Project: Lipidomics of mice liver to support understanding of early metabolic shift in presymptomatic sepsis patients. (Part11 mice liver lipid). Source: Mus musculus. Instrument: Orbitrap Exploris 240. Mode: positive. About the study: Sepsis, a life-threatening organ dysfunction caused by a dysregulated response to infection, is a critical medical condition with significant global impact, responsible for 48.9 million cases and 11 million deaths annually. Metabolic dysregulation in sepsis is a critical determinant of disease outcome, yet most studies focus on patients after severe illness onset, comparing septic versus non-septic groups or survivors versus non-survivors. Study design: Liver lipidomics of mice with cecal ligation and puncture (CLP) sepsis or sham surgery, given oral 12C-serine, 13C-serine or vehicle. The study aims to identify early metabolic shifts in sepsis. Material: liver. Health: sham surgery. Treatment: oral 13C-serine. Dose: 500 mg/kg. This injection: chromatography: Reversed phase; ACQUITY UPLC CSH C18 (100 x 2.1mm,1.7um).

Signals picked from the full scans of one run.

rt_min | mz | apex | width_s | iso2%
15.76 | 834.754 | 3.1e5 | 5 | -
15.76 | 911.713 | 1.6e5 | 3 | -
15.76 | 822.750 | 1.5e5 | 7 | -
15.77 | 701.859 | 1.3e5 | 17 | -
15.78 | 988.832 | 9.2e5 | 5 | 38
15.78 | 839.655 | 9.1e5 | 5 | 31
15.78 | 860.770 | 7.9e5 | 5 | 22
15.78 | 961.797 | 3.3e5 | 5 | -
15.78 | 932.769 | 3.1e5 | 5 | -
15.78 | 945.710 | 1.9e5 | 5 | -
15.78 | 980.846 | 1.3e5 | 4 | -
15.79 | 730.535 | 1.5e5 | 5 | -
15.79 | 665.498 | 1.5e5 | 5 | -
15.79 | 869.146 | 1.3e5 | 27 | -
15.79 | 954.699 | 1.3e5 | 5 | -
15.80 | 996.801 | 6.0e5 | 6 | 89
15.80 | 637.017 | 2.4e5 | 5 | -
15.80 | 424.897 | 1.8e5 | 36 | -
15.81 | 1017.730 | 3.0e5 | 4 | -
15.81 | 1052.865 | 2.5e5 | 5 | -
15.81 | 779.247 | 1.4e5 | 5 | -
15.81 | 1019.734 | 1.3e5 | 3 | -
15.82 | 949.726 | 9.4e5 | 4 | -
15.82 | 975.742 | 9.4e5 | 4 | 29
15.82 | 965.700 | 7.8e5 | 4 | -
15.82 | 991.715 | 7.5e5 | 4 | 44
15.82 | 1026.847 | 5.9e5 | 4 | -
15.82 | 1012.834 | 3.4e5 | 5 | 50
15.82 | 1001.757 | 2.9e5 | 7 | -
15.83 | 1000.832 | 9.4e5 | 4 | -
15.83 | 986.817 | 3.7e5 | 4 | -
15.84 | 720.537 | 2.0e5 | 6 | -
15.84 | 682.179 | 1.9e5 | 5 | -
15.84 | 426.343 | 1.7e5 | 114 | -
15.85 | 704.515 | 4.7e5 | 2 | -
15.85 | 1277.355 | 3.0e5 | 3 | -
15.85 | 224.956 | 1.5e5 | 27 | -
15.87 | 989.783 | 1.5e6 | 3 | -
15.87 | 868.739 | 1.1e6 | 4 | -
15.87 | 989.282 | 7.7e5 | 3 | -
15.87 | 873.694 | 2.5e5 | 3 | -
15.87 | 628.464 | 1.6e5 | 5 | -
15.88 | 203.086 | 9.8e5 | 7 | -
15.88 | 966.846 | 7.9e5 | 6 | -
15.88 | 910.784 | 5.3e5 | 5 | -
15.88 | 911.785 | 5.0e5 | 7 | -
15.88 | 959.682 | 4.4e5 | 4 | 65
15.88 | 987.705 | 3.3e5 | 3 | -
15.88 | 778.916 | 3.0e5 | 10 | -
15.88 | 227.452 | 2.6e5 | 6 | -
15.88 | 452.395 | 2.5e5 | 36 | -
15.88 | 344.228 | 2.5e5 | 9 | -
15.88 | 556.442 | 2.4e5 | 96 | -
15.88 | 986.702 | 2.3e5 | 5 | -
15.88 | 781.581 | 2.3e5 | 11 | -
15.88 | 754.692 | 2.2e5 | 9 | -
15.89 | 980.859 | 8.9e5 | 7 | -
15.89 | 687.507 | 2.8e5 | 7 | -
15.89 | 227.448 | 2.4e5 | 7 | -
15.89 | 338.342 | 2.2e5 | 14 | -
15.89 | 718.533 | 1.8e5 | 5 | -
15.89 | 239.149 | 1.8e5 | 42 | -
15.89 | 598.453 | 1.8e5 | 11 | -
15.90 | 764.572 | 2.6e5 | 11 | -
15.90 | 752.558 | 2.4e5 | 9 | -
15.90 | 701.595 | 2.3e5 | 9 | -
15.90 | 643.484 | 2.0e5 | 5 | -
15.90 | 533.280 | 1.8e5 | 34 | -
15.90 | 473.377 | 1.4e5 | 34 | -
15.91 | 726.643 | 3.0e5 | 8 | -
15.91 | 780.709 | 2.1e5 | 9 | -
15.91 | 740.220 | 2.1e5 | 9 | -
15.91 | 892.541 | 2.1e5 | 21 | -
15.91 | 716.436 | 1.9e5 | 8 | -
15.92 | 806.723 | 4.0e5 | 4 | -
15.92 | 934.786 | 3.9e5 | 3 | -
15.92 | 898.167 | 2.5e5 | 5 | -
15.92 | 350.254 | 2.3e5 | 4 | -
15.92 | 283.175 | 2.2e5 | 9 | -
15.92 | 810.756 | 1.9e5 | 4 | -
15.93 | 973.803 | 1.3e6 | 5 | -
15.93 | 961.799 | 4.6e5 | 4 | -
15.93 | 1019.730 | 3.3e5 | 3 | -
15.93 | 1016.861 | 3.1e5 | 4 | -
15.93 | 1030.878 | 2.6e5 | 3 | -
15.93 | 978.763 | 2.4e5 | 8 | -
15.93 | 600.468 | 1.9e5 | 13 | -
15.93 | 1000.831 | 1.9e5 | 5 | -
15.93 | 745.547 | 1.9e5 | 5 | -
15.93 | 408.368 | 1.8e5 | 5 | -
15.93 | 836.959 | 1.7e5 | 5 | -
15.93 | 889.803 | 1.6e5 | 5 | -
15.94 | 972.801 | 1.2e6 | 5 | -
15.94 | 832.739 | 4.9e5 | 5 | -
15.94 | 987.812 | 3.7e5 | 3 | -
15.94 | 495.428 | 2.8e5 | 3 | -
15.94 | 775.685 | 2.2e5 | 5 | -
15.94 | 750.555 | 2.1e5 | 11 | -
15.94 | 996.801 | 1.6e5 | 3 | -
15.94 | 672.411 | 1.6e5 | 3 | -
15.95 | 1029.867 | 2.0e5 | 5 | -
15.95 | 424.897 | 1.9e5 | 14 | -
15.95 | 695.021 | 1.8e5 | 5 | -
15.95 | 294.939 | 1.3e5 | 10 | -
15.96 | 977.759 | 3.8e5 | 5 | -
15.96 | 741.652 | 1.6e5 | 8 | -
15.96 | 332.331 | 1.5e5 | 11 | -
15.97 | 993.728 | 3.1e5 | 9 | -
15.99 | 721.554 | 1.1e6 | 9 | 14
15.99 | 858.754 | 1.1e6 | 5 | -
15.99 | 863.710 | 5.6e5 | 5 | 24
15.99 | 879.685 | 3.2e5 | 4 | -
15.99 | 979.772 | 1.6e5 | 10 | -
16.00 | 1026.794 | 1.0e6 | 3 | -
16.00 | 1026.293 | 5.0e5 | 3 | -
16.01 | 884.770 | 1.2e6 | 5 | -
16.01 | 905.698 | 3.6e5 | 4 | 32
16.01 | 216.923 | 2.4e5 | 15 | -
16.02 | 889.725 | 6.3e5 | 5 | 22
16.02 | 720.873 | 1.6e5 | 7 | -
16.03 | 356.909 | 1.8e5 | 11 | -
16.03 | 272.944 | 1.4e5 | 11 | -
16.04 | 970.734 | 1.1e6 | 5 | -
16.04 | 990.848 | 1.0e6 | 5 | 47
16.04 | 995.734 | 1.9e5 | 6 | -
16.04 | 643.484 | 1.4e5 | 9 | -
16.04 | 430.914 | 1.3e5 | 9 | -
16.05 | 938.817 | 1.5e6 | 4 | -
16.05 | 794.723 | 6.5e5 | 5 | -
16.05 | 768.708 | 5.2e5 | 7 | -
16.05 | 850.781 | 3.9e5 | 7 | -
16.05 | 910.784 | 3.3e5 | 5 | -
16.05 | 937.798 | 2.7e5 | 5 | -
16.05 | 1351.375 | 2.0e5 | 3 | -
16.05 | 476.306 | 1.7e5 | 11 | -
16.05 | 915.741 | 1.5e5 | 5 | -
16.05 | 815.652 | 1.5e5 | 5 | -
16.05 | 602.447 | 1.4e5 | 10 | -
16.05 | 836.770 | 1.3e5 | 5 | -
16.06 | 824.770 | 3.9e5 | 5 | -
16.06 | 963.814 | 3.8e5 | 5 | -
16.06 | 799.678 | 3.1e5 | 5 | -
16.06 | 685.436 | 2.0e5 | 10 | -
16.06 | 778.915 | 1.5e5 | 7 | -
16.06 | 940.746 | 1.5e5 | 5 | -
16.06 | 788.479 | 1.4e5 | 9 | -
16.06 | 897.663 | 1.3e5 | 7 | -
16.06 | 864.525 | 1.3e5 | 7 | -
16.07 | 934.786 | 3.9e5 | 6 | -
16.07 | 998.816 | 2.7e5 | 5 | -
16.07 | 955.711 | 1.8e5 | 3 | -
16.07 | 245.100 | 1.6e5 | 13 | -
16.07 | 1016.863 | 1.4e5 | 3 | -
16.07 | 939.743 | 1.4e5 | 5 | -
16.07 | 499.314 | 1.3e5 | 6 | -
16.09 | 841.668 | 8.0e5 | 4 | 27
16.09 | 862.786 | 7.0e5 | 5 | 20
16.09 | 960.802 | 2.1e5 | 4 | -
16.09 | 665.499 | 1.8e5 | 8 | -
16.09 | 1006.721 | 1.4e5 | 11 | -
16.10 | 721.579 | 3.0e5 | 5 | -
16.10 | 694.520 | 1.5e5 | 11 | -
16.11 | 778.582 | 1.9e5 | 5 | -
16.13 | 1063.802 | 1.2e6 | 3 | -
16.13 | 723.533 | 4.9e5 | 5 | -
16.13 | 424.363 | 3.5e5 | 7 | -
16.14 | 913.799 | 1.1e6 | 5 | -
16.14 | 886.782 | 5.7e5 | 4 | -
16.14 | 242.121 | 3.5e5 | 163 | -
16.14 | 227.448 | 3.3e5 | 6 | -
16.14 | 681.845 | 2.9e5 | 7 | -
16.14 | 368.425 | 2.7e5 | 11 | -
16.14 | 274.274 | 2.4e5 | 43 | -
16.15 | 203.086 | 1.4e6 | 4 | -
16.15 | 939.814 | 1.4e6 | 5 | -
16.15 | 968.863 | 1.1e6 | 5 | -
16.15 | 912.799 | 7.1e5 | 5 | -
16.15 | 962.702 | 7.0e5 | 5 | 68
16.15 | 664.457 | 4.9e5 | 7 | -
16.15 | 468.389 | 4.8e5 | 5 | -
16.15 | 935.683 | 4.7e5 | 5 | -
16.15 | 224.700 | 4.5e5 | 3 | -
16.15 | 972.797 | 4.4e5 | 6 | -
16.15 | 759.568 | 3.0e5 | 7 | -
16.15 | 354.285 | 2.8e5 | 6 | -
16.16 | 982.878 | 1.4e6 | 7 | -
16.16 | 971.738 | 1.1e6 | 13 | 30
16.16 | 961.700 | 6.1e5 | 4 | -
16.16 | 988.718 | 5.9e5 | 4 | -
16.16 | 700.597 | 5.4e5 | 7 | -
16.16 | 701.526 | 3.6e5 | 6 | -
16.16 | 227.452 | 3.4e5 | 3 | -
16.16 | 484.384 | 3.2e5 | 52 | -
16.16 | 258.098 | 2.8e5 | 143 | -
16.16 | 744.451 | 2.7e5 | 7 | -
16.16 | 658.511 | 2.5e5 | 6 | -
16.17 | 782.723 | 5.6e5 | 9 | -
16.17 | 848.516 | 4.2e5 | 6 | -
16.17 | 750.553 | 3.4e5 | 3 | -
16.17 | 528.411 | 2.8e5 | 14 | -
